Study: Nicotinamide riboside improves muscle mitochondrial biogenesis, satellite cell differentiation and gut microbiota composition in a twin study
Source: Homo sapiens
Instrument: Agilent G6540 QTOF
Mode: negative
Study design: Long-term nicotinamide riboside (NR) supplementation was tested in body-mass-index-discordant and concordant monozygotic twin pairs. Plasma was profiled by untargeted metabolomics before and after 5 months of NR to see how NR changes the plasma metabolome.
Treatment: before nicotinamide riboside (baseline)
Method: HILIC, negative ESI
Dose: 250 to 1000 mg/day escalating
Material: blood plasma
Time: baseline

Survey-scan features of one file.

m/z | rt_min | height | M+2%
575.003 | 0.48 | 1.4e3 | -
683.002 | 0.48 | 1.3e3 | -
424.992 | 0.48 | 1.3e3 | -
661.004 | 0.48 | 1.3e3 | -
731.003 | 0.48 | 1.3e3 | -
603.000 | 0.48 | 1.3e3 | -
556.999 | 0.48 | 1.3e3 | -
597.002 | 0.48 | 1.3e3 | -
610.999 | 0.48 | 1.3e3 | -
657.001 | 0.48 | 1.3e3 | -
396.995 | 0.48 | 1.3e3 | -
677.004 | 0.48 | 1.3e3 | -
737.004 | 0.48 | 1.3e3 | -
679.004 | 0.48 | 1.3e3 | -
709.006 | 0.48 | 1.3e3 | -
272.994 | 0.48 | 1.3e3 | -
747.002 | 0.48 | 1.2e3 | -
322.992 | 0.49 | 1.7e3 | -
590.999 | 0.49 | 1.7e3 | -
468.995 | 0.49 | 1.7e3 | -
499.000 | 0.49 | 1.5e3 | -
623.001 | 0.49 | 1.5e3 | -
713.005 | 0.49 | 1.4e3 | -
508.996 | 0.49 | 1.4e3 | -
755.006 | 0.49 | 1.4e3 | -
474.999 | 0.49 | 1.3e3 | -
681.004 | 0.49 | 1.3e3 | -
513.004 | 0.49 | 1.3e3 | -
807.007 | 0.49 | 1.3e3 | -
465.305 | 0.50 | 3.6e3 | -
516.998 | 0.50 | 1.8e3 | -
669.005 | 0.50 | 1.3e3 | -
213.023 | 0.51 | 1.2e4 | -
318.990 | 0.52 | 2.1e3 | -
739.007 | 0.52 | 1.3e3 | -
653.001 | 0.53 | 1.3e3 | -
187.007 | 0.54 | 4.8e4 | -
172.992 | 0.55 | 5.6e3 | -
239.093 | 0.56 | 3.3e3 | -
367.159 | 0.58 | 2.7e4 | -
735.323 | 0.58 | 9.2e3 | -
737.336 | 0.58 | 7.1e3 | -
369.174 | 0.59 | 1.1e4 | -
180.878 | 0.59 | 2.9e3 | -
397.205 | 0.60 | 6.3e3 | -
178.880 | 0.60 | 4.9e3 | -
436.998 | 0.63 | 1.6e3 | -
446.995 | 0.63 | 1.4e3 | -
374.991 | 0.64 | 1.7e3 | -
878.589 | 0.65 | 5.8e3 | -
438.994 | 0.65 | 1.3e3 | -
688.998 | 0.65 | 1.3e3 | -
613.003 | 0.65 | 1.3e3 | -
850.560 | 0.66 | 1.6e4 | -
854.590 | 0.66 | 1.2e4 | 22
852.573 | 0.66 | 1.0e4 | -
812.577 | 0.66 | 1.8e3 | -
518.995 | 0.66 | 1.7e3 | -
505.004 | 0.66 | 1.7e3 | -
418.994 | 0.66 | 1.5e3 | -
406.995 | 0.66 | 1.5e3 | -
502.997 | 0.66 | 1.4e3 | -
396.993 | 0.66 | 1.4e3 | -
487.000 | 0.66 | 1.3e3 | -
412.992 | 0.66 | 1.2e3 | -
512.998 | 0.66 | 1.2e3 | -
826.560 | 0.67 | 2.8e4 | -
824.544 | 0.67 | 4.1e3 | -
423.003 | 0.67 | 1.9e3 | -
370.998 | 0.67 | 1.7e3 | -
372.999 | 0.67 | 1.5e3 | -
468.996 | 0.67 | 1.5e3 | -
470.997 | 0.67 | 1.4e3 | -
426.988 | 0.67 | 1.4e3 | -
727.011 | 0.67 | 1.4e3 | -
412.998 | 0.67 | 1.3e3 | -
830.589 | 0.68 | 1.2e4 | -
829.578 | 0.68 | 6.9e3 | -
344.988 | 0.68 | 1.6e3 | -
577.002 | 0.68 | 1.4e3 | -
292.987 | 0.68 | 1.4e3 | -
567.004 | 0.68 | 1.3e3 | -
476.991 | 0.68 | 1.3e3 | -
496.999 | 0.68 | 1.2e3 | -
802.560 | 0.69 | 4.9e4 | -
800.543 | 0.69 | 2.1e3 | -
340.999 | 0.69 | 1.6e3 | -
466.999 | 0.69 | 1.5e3 | -
368.994 | 0.69 | 1.4e3 | -
479.000 | 0.69 | 1.3e3 | -
362.993 | 0.69 | 1.3e3 | -
408.994 | 0.70 | 2.2e3 | -
776.543 | 0.70 | 1.8e3 | -
376.990 | 0.70 | 1.7e3 | -
601.003 | 0.70 | 1.4e3 | -
520.998 | 0.70 | 1.4e3 | -
617.000 | 0.70 | 1.3e3 | -
428.996 | 0.70 | 1.3e3 | -
384.996 | 0.70 | 1.3e3 | -
748.527 | 0.71 | 2.3e3 | -
590.995 | 0.71 | 1.4e3 | -
452.993 | 0.72 | 1.6e3 | -
342.990 | 0.73 | 1.2e3 | -
258.998 | 0.75 | 1.6e3 | -
870.546 | 0.75 | 1.4e3 | -
466.993 | 0.75 | 1.2e3 | -
435.002 | 0.75 | 1.2e3 | -
103.040 | 0.77 | 1.1e4 | -
494.992 | 0.78 | 1.4e3 | -
117.056 | 0.79 | 7.6e3 | -
256.986 | 0.87 | 1.4e3 | -
244.987 | 0.90 | 1.4e3 | -
129.056 | 0.91 | 2.9e4 | -
528.994 | 0.91 | 1.4e3 | -
340.999 | 0.92 | 1.3e3 | -
733.010 | 0.92 | 1.2e3 | -
747.565 | 0.95 | 4.1e3 | -
764.555 | 0.98 | 6.0e3 | -
762.538 | 0.98 | 3.6e3 | -
61.989 | 0.98 | 1.7e3 | -
748.567 | 1.01 | 1.9e3 | -
745.549 | 1.02 | 2.2e3 | -
274.995 | 1.02 | 1.4e3 | -
596.999 | 1.02 | 1.2e3 | -
68.996 | 1.03 | 1.1e4 | -
162.983 | 1.03 | 3.3e3 | -
719.533 | 1.03 | 2.9e3 | -
244.988 | 1.03 | 2.8e3 | -
390.999 | 1.03 | 2.2e3 | -
490.996 | 1.03 | 2.1e3 | -
306.998 | 1.03 | 1.9e3 | -
242.989 | 1.03 | 1.8e3 | -
374.990 | 1.03 | 1.8e3 | -
376.991 | 1.03 | 1.7e3 | -
434.997 | 1.03 | 1.7e3 | -
540.996 | 1.03 | 1.5e3 | -
322.994 | 1.03 | 1.5e3 | -
587.003 | 1.03 | 1.5e3 | -
373.000 | 1.03 | 1.5e3 | -
404.996 | 1.03 | 1.5e3 | -
605.001 | 1.03 | 1.5e3 | -
529.001 | 1.03 | 1.4e3 | -
467.001 | 1.03 | 1.4e3 | -
484.997 | 1.03 | 1.4e3 | -
449.001 | 1.03 | 1.4e3 | -
544.999 | 1.03 | 1.4e3 | -
312.992 | 1.03 | 1.4e3 | -
291.005 | 1.03 | 1.3e3 | -
382.997 | 1.03 | 1.3e3 | -
637.004 | 1.03 | 1.3e3 | -
481.000 | 1.03 | 1.3e3 | -
579.000 | 1.03 | 1.3e3 | -
577.000 | 1.03 | 1.3e3 | -
624.993 | 1.03 | 1.2e3 | -
112.986 | 1.04 | 5.7e4 | -
103.040 | 1.04 | 2.9e4 | -
178.051 | 1.04 | 1.3e4 | -
238.078 | 1.04 | 6.7e3 | -
129.055 | 1.04 | 5.3e3 | -
144.992 | 1.04 | 3.3e3 | -
226.994 | 1.04 | 2.2e3 | -
259.002 | 1.04 | 2.2e3 | -
218.988 | 1.04 | 1.9e3 | -
130.993 | 1.04 | 1.9e3 | -
368.995 | 1.04 | 1.8e3 | -
386.993 | 1.04 | 1.7e3 | -
450.996 | 1.04 | 1.7e3 | -
473.000 | 1.04 | 1.7e3 | -
334.998 | 1.04 | 1.7e3 | -
516.999 | 1.04 | 1.6e3 | -
230.988 | 1.04 | 1.6e3 | -
332.997 | 1.04 | 1.6e3 | -
505.001 | 1.04 | 1.6e3 | -
573.001 | 1.04 | 1.5e3 | -
438.997 | 1.04 | 1.5e3 | -
452.997 | 1.04 | 1.5e3 | -
608.999 | 1.04 | 1.4e3 | -
518.997 | 1.04 | 1.4e3 | -
537.004 | 1.04 | 1.4e3 | -
599.003 | 1.04 | 1.4e3 | -
416.998 | 1.04 | 1.4e3 | -
118.993 | 1.04 | 1.4e3 | -
370.997 | 1.04 | 1.4e3 | -
713.008 | 1.04 | 1.4e3 | -
284.996 | 1.04 | 1.3e3 | -
212.995 | 1.04 | 1.3e3 | -
566.998 | 1.04 | 1.3e3 | -
354.990 | 1.04 | 1.3e3 | -
426.992 | 1.04 | 1.3e3 | -
394.987 | 1.04 | 1.3e3 | -
511.000 | 1.04 | 1.3e3 | -
293.176 | 1.04 | 1.3e3 | -
591.001 | 1.04 | 1.3e3 | -
595.001 | 1.04 | 1.3e3 | -
635.001 | 1.04 | 1.2e3 | -
338.996 | 1.04 | 1.2e3 | -
408.995 | 1.05 | 2.3e3 | -
448.307 | 1.05 | 2.1e3 | -
423.003 | 1.05 | 1.7e3 | -
356.995 | 1.05 | 1.7e3 | -
